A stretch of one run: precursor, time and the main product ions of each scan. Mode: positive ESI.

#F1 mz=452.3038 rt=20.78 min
minor at m/z 451.3387.
major at m/z 452.8034.
dominant at m/z 452.3021.

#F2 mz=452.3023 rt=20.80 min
minor at m/z 452.3429.
major at m/z 451.3383.
dominant at m/z 452.3024.

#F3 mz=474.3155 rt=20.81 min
trace at m/z 472.2984.
dominant at m/z 474.3152.

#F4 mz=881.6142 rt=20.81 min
dominant at m/z 881.6150.

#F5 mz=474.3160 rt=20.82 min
trace at m/z 200.9525; 413.3782.
dominant at m/z 474.3151.

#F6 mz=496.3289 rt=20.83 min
trace at m/z 90.9766; 158.9642; 494.3123; 494.8149.
minor at m/z 226.9517.
dominant at m/z 496.3281.

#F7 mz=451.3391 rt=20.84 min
minor at m/z 413.2660.
dominant at m/z 451.3390.

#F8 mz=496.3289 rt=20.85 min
trace at m/z 89.0598; 90.9768; 158.9642; 455.3481; 494.3135; 494.8157.
minor at m/z 226.9515.
dominant at m/z 496.3290.

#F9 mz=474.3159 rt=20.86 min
trace at m/z 472.3014; 472.8028.
dominant at m/z 474.3159.

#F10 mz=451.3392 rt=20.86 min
minor at m/z 413.2659.
dominant at m/z 451.3388.

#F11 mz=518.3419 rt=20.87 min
trace at m/z 516.3265; 516.8272.
dominant at m/z 518.3418.

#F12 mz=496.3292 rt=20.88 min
trace at m/z 89.0599; 90.9769; 158.9631; 429.3312; 430.3368; 455.3487; 494.3121; 494.8131.
minor at m/z 226.9514.
dominant at m/z 496.3287.

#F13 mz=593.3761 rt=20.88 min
trace at m/z 199.1340; 309.2771; 562.3682; 562.8690.
dominant at m/z 593.3757.

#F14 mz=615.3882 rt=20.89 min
trace at m/z 199.1330; 309.2790.
dominant at m/z 615.3890.

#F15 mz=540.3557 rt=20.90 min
trace at m/z 89.0596; 166.0900; 538.8419.
dominant at m/z 540.3551.

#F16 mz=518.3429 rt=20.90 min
trace at m/z 89.0596; 516.3264; 516.8256.
dominant at m/z 518.3418.

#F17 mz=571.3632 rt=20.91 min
trace at m/z 540.8575.
minor at m/z 540.3557.
dominant at m/z 571.3635.

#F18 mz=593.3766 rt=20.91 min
trace at m/z 199.1328; 562.8714.
minor at m/z 562.3688.
dominant at m/z 593.3760.

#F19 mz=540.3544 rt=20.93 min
trace at m/z 89.0601; 407.3486; 538.3380; 538.8404.
dominant at m/z 540.3544.

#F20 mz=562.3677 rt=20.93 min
trace at m/z 560.3517; 560.8559.
minor at m/z 429.3311.
dominant at m/z 562.3683.

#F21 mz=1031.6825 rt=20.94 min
trace at m/z 749.4296; 1029.7003.
dominant at m/z 1031.6838.

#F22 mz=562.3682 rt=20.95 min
trace at m/z 89.0595; 133.0857; 527.3375; 560.3536.
minor at m/z 429.3319.
dominant at m/z 562.3689.

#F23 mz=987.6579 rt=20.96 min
trace at m/z 705.4028; 985.6752.
dominant at m/z 987.6570.

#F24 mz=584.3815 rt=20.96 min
trace at m/z 89.0597; 133.0852; 582.4012; 582.8663.
dominant at m/z 584.3815.

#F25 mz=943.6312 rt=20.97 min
trace at m/z 226.9515; 429.3322; 941.6517.
dominant at m/z 943.6318.

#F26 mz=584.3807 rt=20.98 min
trace at m/z 89.0594; 133.0864; 582.4011.
dominant at m/z 584.3804.

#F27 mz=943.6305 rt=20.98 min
trace at m/z 941.6479.
dominant at m/z 943.6309.

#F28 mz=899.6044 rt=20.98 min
dominant at m/z 899.6046.

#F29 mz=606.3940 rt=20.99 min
trace at m/z 265.9626.
dominant at m/z 606.3940.

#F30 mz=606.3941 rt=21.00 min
trace at m/z 89.0595; 226.9518; 265.9629; 604.3735.
dominant at m/z 606.3948.

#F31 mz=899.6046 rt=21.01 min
dominant at m/z 899.6060.

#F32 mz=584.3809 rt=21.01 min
trace at m/z 89.0592; 582.3663; 582.8664.
dominant at m/z 584.3819.

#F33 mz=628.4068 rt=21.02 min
trace at m/z 627.4069; 627.9086.
dominant at m/z 628.4074.

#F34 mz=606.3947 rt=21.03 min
trace at m/z 89.0602; 90.9773; 133.0864; 188.1034; 226.9516; 265.9635.
dominant at m/z 606.3951.

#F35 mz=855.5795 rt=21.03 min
trace at m/z 90.9769; 158.9644; 226.9512; 651.3978.
dominant at m/z 855.5796.

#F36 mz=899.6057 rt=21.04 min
trace at m/z 897.6259.
dominant at m/z 899.6050.

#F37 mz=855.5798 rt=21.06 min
trace at m/z 90.9763; 226.9511; 651.3986.
dominant at m/z 855.5798.

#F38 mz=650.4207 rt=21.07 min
trace at m/z 89.0602; 615.4226.
dominant at m/z 650.4208.

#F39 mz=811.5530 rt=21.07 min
trace at m/z 226.9506; 265.9625.
dominant at m/z 811.5532.

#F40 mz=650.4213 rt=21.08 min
trace at m/z 89.0596; 188.1036; 311.2954; 615.4236.
dominant at m/z 650.4213.

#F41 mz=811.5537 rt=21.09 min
trace at m/z 265.9628; 747.5213.
dominant at m/z 811.5535.

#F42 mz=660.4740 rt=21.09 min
minor at m/z 629.4111; 658.4080; 658.9101.
major at m/z 628.4081; 628.9099.
dominant at m/z 660.4732.

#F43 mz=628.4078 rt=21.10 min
trace at m/z 89.0605.
dominant at m/z 628.4075.

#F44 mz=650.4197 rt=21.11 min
trace at m/z 89.0597; 226.9513; 242.9262.
dominant at m/z 650.4213.

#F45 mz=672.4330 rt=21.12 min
trace at m/z 89.0600; 90.9769; 226.9522; 265.9631.
dominant at m/z 672.4348.

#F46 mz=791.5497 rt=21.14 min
trace at m/z 789.5363.
dominant at m/z 791.5492.

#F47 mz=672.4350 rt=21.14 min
trace at m/z 89.0597; 90.9770; 133.0871; 166.0905; 188.1033; 226.9515; 265.9622; 670.4228.
dominant at m/z 672.4348.

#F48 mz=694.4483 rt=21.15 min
trace at m/z 693.4489.
dominant at m/z 694.4476.

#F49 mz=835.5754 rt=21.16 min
trace at m/z 90.9771; 226.9518; 362.9272; 551.3031; 833.5570.
dominant at m/z 835.5744.

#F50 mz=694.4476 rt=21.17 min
trace at m/z 188.1032; 226.9514.
dominant at m/z 694.4481.

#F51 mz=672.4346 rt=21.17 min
trace at m/z 90.9767; 226.9522; 265.9613; 670.4195.
dominant at m/z 672.4346.

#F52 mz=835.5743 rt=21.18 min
trace at m/z 90.9769; 226.9513; 362.9269; 551.3023; 833.5565.
dominant at m/z 835.5743.

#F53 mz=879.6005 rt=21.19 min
trace at m/z 90.9763; 226.9529; 595.3291; 877.5838.
dominant at m/z 879.5999.

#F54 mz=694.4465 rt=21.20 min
trace at m/z 89.0594; 226.9518.
dominant at m/z 694.4468.

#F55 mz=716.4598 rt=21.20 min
trace at m/z 89.0600; 226.9525; 577.5182; 650.4227.
dominant at m/z 716.4602.

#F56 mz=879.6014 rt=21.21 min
trace at m/z 226.9519; 265.9620; 595.3299; 877.5845.
dominant at m/z 879.6018.

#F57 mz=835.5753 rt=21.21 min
trace at m/z 90.9769; 226.9522; 362.9256; 430.9142; 551.3031; 780.5523; 833.5559.
dominant at m/z 835.5750.

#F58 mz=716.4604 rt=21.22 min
trace at m/z 89.0596.
dominant at m/z 716.4603.

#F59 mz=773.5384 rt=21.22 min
trace at m/z 90.9768; 195.0025; 603.5312.
minor at m/z 226.9519; 738.4727; 738.9752; 739.4764.
dominant at m/z 773.5380.

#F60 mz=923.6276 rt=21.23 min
trace at m/z 90.9760; 226.9522; 639.3542; 921.6108.
dominant at m/z 923.6255.

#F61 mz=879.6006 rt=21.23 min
trace at m/z 226.9514; 265.9634; 595.3298; 877.5840.
dominant at m/z 879.6014.

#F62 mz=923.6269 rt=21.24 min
trace at m/z 639.3549; 640.3572; 921.6106.
dominant at m/z 923.6260.

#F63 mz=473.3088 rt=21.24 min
trace at m/z 472.3006; 472.8040; 473.3421.
dominant at m/z 473.3080.

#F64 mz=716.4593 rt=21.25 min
trace at m/z 133.0864; 577.5187.
dominant at m/z 716.4602.

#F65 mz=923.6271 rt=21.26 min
trace at m/z 226.9517; 639.3559; 921.6134.
dominant at m/z 923.6265.

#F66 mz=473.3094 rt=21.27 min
trace at m/z 200.9522.
dominant at m/z 473.3080.

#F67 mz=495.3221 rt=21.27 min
trace at m/z 90.9767; 226.9508; 311.2933.
dominant at m/z 495.3213.

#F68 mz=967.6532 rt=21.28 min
trace at m/z 90.9757; 226.9524; 683.3805.
minor at m/z 965.6365.
dominant at m/z 967.6518.

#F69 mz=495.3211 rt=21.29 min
trace at m/z 90.9770; 158.9642; 226.9518; 311.2948.
dominant at m/z 495.3216.

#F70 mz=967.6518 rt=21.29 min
trace at m/z 90.9762; 683.3815; 965.6368.
dominant at m/z 967.6517.

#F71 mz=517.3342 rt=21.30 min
trace at m/z 311.2940; 514.6541; 515.3226; 515.6553.
minor at m/z 514.9883.
dominant at m/z 517.3337.

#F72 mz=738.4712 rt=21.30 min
trace at m/z 90.9762; 226.9508.
dominant at m/z 738.4727.

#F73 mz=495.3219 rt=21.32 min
trace at m/z 90.9766; 158.9637; 226.9514; 311.2952; 312.2978.
dominant at m/z 495.3211.

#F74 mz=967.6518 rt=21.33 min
trace at m/z 226.9511; 683.3803.
minor at m/z 965.6307.
dominant at m/z 967.6517.

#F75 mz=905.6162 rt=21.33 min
trace at m/z 158.9644; 903.6019.
minor at m/z 90.9765; 226.9514; 362.9269; 430.9131.
dominant at m/z 905.6155.

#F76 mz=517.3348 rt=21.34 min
trace at m/z 226.9527; 311.2945; 514.6554; 515.3223; 515.6581.
minor at m/z 514.9882.
dominant at m/z 517.3346.

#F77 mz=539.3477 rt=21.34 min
trace at m/z 200.9525; 226.9525; 265.9623; 311.2964; 514.6552; 514.9897; 515.3243; 515.6564.
dominant at m/z 539.3477.

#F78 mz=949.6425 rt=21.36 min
trace at m/z 90.9762; 226.9526; 947.6287.
dominant at m/z 949.6423.

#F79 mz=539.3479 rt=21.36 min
trace at m/z 129.9875; 200.9518; 226.9523; 265.9626; 311.2949; 312.2976; 508.3308; 514.6539; 514.9880; 515.3230.
dominant at m/z 539.3474.

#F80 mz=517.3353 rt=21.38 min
trace at m/z 311.2949; 514.6545; 515.6578.
minor at m/z 514.9885; 515.3234.
dominant at m/z 517.3344.

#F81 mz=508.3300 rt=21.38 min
minor at m/z 507.3286.
dominant at m/z 508.3292.

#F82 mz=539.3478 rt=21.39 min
trace at m/z 90.9768; 129.9868; 200.9518; 265.9631; 311.2946; 508.3279; 514.6556; 514.9878; 515.3235.
dominant at m/z 539.3477.

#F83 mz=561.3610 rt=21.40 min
trace at m/z 311.2933; 530.3419.
dominant at m/z 561.3605.

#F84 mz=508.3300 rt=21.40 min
minor at m/z 507.3308.
dominant at m/z 508.3297.

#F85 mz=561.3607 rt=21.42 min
trace at m/z 311.2946; 530.3420; 559.0156.
dominant at m/z 561.3606.

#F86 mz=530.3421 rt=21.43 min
trace at m/z 530.6639.
major at m/z 529.9979.
dominant at m/z 529.3298; 529.6645; 530.3417.

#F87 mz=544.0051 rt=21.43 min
dominant at m/z 544.0048; 544.3394.

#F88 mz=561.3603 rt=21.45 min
trace at m/z 311.2946; 530.3403; 559.0156; 559.3464.
dominant at m/z 561.3607.

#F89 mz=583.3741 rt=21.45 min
trace at m/z 242.9253; 311.2943; 552.3564; 559.0154.
dominant at m/z 583.3736.

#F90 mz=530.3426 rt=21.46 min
trace at m/z 226.9516.
dominant at m/z 530.3419.

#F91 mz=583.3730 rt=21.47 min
trace at m/z 226.9517; 242.9252; 311.2943; 552.3558; 558.6802; 559.0139.
dominant at m/z 583.3730.

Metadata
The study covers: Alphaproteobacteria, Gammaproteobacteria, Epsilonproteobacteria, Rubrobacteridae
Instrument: maXis
Run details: material: bacterial cells; method: C18 reversed phase, positive ESI, maXis QToF; extract: acetone extract of biomass
Study: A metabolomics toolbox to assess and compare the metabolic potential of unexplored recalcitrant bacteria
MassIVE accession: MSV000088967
